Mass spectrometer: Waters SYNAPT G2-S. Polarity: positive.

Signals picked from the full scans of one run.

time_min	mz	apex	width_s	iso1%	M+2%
10.51	136.086	5.2e2	253	-	-
10.51	556.853	3.4e2	92	-	-
10.51	161.018	3.1e2	35	-	-
10.51	259.149	3.1e2	48	-	-
10.57	524.354	2.0e3	12	-	-
10.57	213.108	1.7e3	229	-	-
10.57	430.384	4.3e2	109	-	-
10.57	183.093	3.4e2	36	-	-
10.57	362.147	3.3e2	71	-	-
10.57	454.825	3.2e2	36	-	-
10.57	184.110	3.1e2	81	-	-
10.57	302.161	3.0e2	40	-	-
10.57	264.843	2.7e2	48	-	-
10.57	834.738	2.4e2	36	-	-
10.65	441.350	2.6e3	20	-	-
10.65	149.022	9.4e2	20	-	-
10.65	421.143	4.3e2	185	-	-
10.65	624.839	4.0e2	133	-	-
10.65	155.153	3.6e2	71	-	-
10.65	299.181	3.4e2	48	-	-
10.65	271.112	3.1e2	84	-	-
10.65	557.087	3.0e2	48	-	-
10.71	634.865	5.8e2	40	-	-
10.71	259.113	5.4e2	154	-	-
10.71	550.627	4.9e2	51	-	-
10.71	761.557	4.8e2	56	-	-
10.71	139.086	4.7e2	230	-	-
10.71	293.170	4.4e2	125	-	-
10.71	708.800	4.3e2	124	-	-
10.71	504.844	3.4e2	25	-	-
10.79	553.374	2.4e3	21	-	-
10.79	135.002	8.6e2	241	-	-
10.79	258.136	3.3e2	35	-	-
10.79	338.102	2.7e2	44	-	-
10.84	271.149	1.1e3	104	-	-
10.84	277.103	5.5e2	21	-	-
10.84	287.144	4.3e2	133	-	-
10.84	204.123	2.8e2	36	-	-
10.84	309.164	2.6e2	51	-	-
10.92	582.855	8.2e2	88	-	-
10.92	122.071	3.9e2	56	-	-
10.92	279.191	3.5e2	115	-	-
10.92	284.328	3.3e2	104	-	-
10.92	698.769	2.8e2	51	-	-
10.92	363.245	1.9e2	28	-	-
10.98	215.087	1.1e3	109	-	-
10.98	176.116	6.7e2	48	-	-
10.98	257.097	4.8e2	157	-	-
10.98	530.843	4.5e2	163	-	-
10.98	138.090	4.1e2	109	-	-
10.98	787.571	3.6e2	28	-	-
10.98	771.596	3.5e2	23	-	-
10.98	178.096	3.4e2	71	-	-
10.98	345.185	2.8e2	53	-	-
10.98	211.092	2.6e2	41	-	-
10.98	128.953	2.4e2	68	-	-
10.98	261.144	2.4e2	28	-	-
10.98	177.137	2.0e2	44	-	-
11.04	582.396	2.0e3	12	59	-
11.04	375.210	1.5e3	237	-	-
11.04	162.101	9.7e2	237	-	-
11.04	285.128	5.5e2	165	-	-
11.04	776.786	4.2e2	120	-	-
11.04	191.128	4.0e2	208	-	-
11.04	373.211	3.4e2	20	-	-
11.04	588.807	3.0e2	44	-	-
11.04	844.772	2.9e2	56	-	-
11.04	141.103	2.8e2	28	-	-
11.04	126.085	2.7e2	59	-	-
11.04	794.763	1.9e2	40	-	-
11.12	761.568	4.8e2	33	54	-
11.12	614.810	4.1e2	68	-	-
11.12	504.838	3.7e2	68	-	-
11.12	382.312	3.7e2	173	-	-
11.12	488.865	3.7e2	48	-	-
11.12	159.092	3.0e2	56	-	-
11.12	181.108	2.9e2	60	-	-
11.12	259.076	2.7e2	51	-	-
11.12	448.884	2.7e2	56	-	-
11.12	227.953	2.6e2	43	-	-
11.12	191.026	2.5e2	71	-	-
11.12	130.158	2.3e2	88	-	-
11.17	355.283	5.8e2	40	-	-
11.17	438.851	4.6e2	128	-	-
11.17	354.891	4.1e2	140	-	-
11.17	786.815	4.0e2	176	-	-
11.17	426.823	3.6e2	106	-	-
11.17	181.094	3.3e2	92	-	-
11.17	692.827	2.6e2	84	-	-
11.17	240.002	2.4e2	23	-	-
11.25	745.589	3.7e2	53	-	-
11.25	163.122	3.4e2	89	-	-
11.25	787.579	3.2e2	28	-	-
11.25	412.844	2.7e2	25	-	-
11.25	733.531	2.6e2	72	-	-
11.25	612.177	2.5e2	44	-	-
11.25	803.642	2.4e2	36	-	-
11.31	233.076	9.7e2	216	-	-
11.31	174.080	9.0e2	117	-	-
11.31	270.975	4.0e2	40	-	-
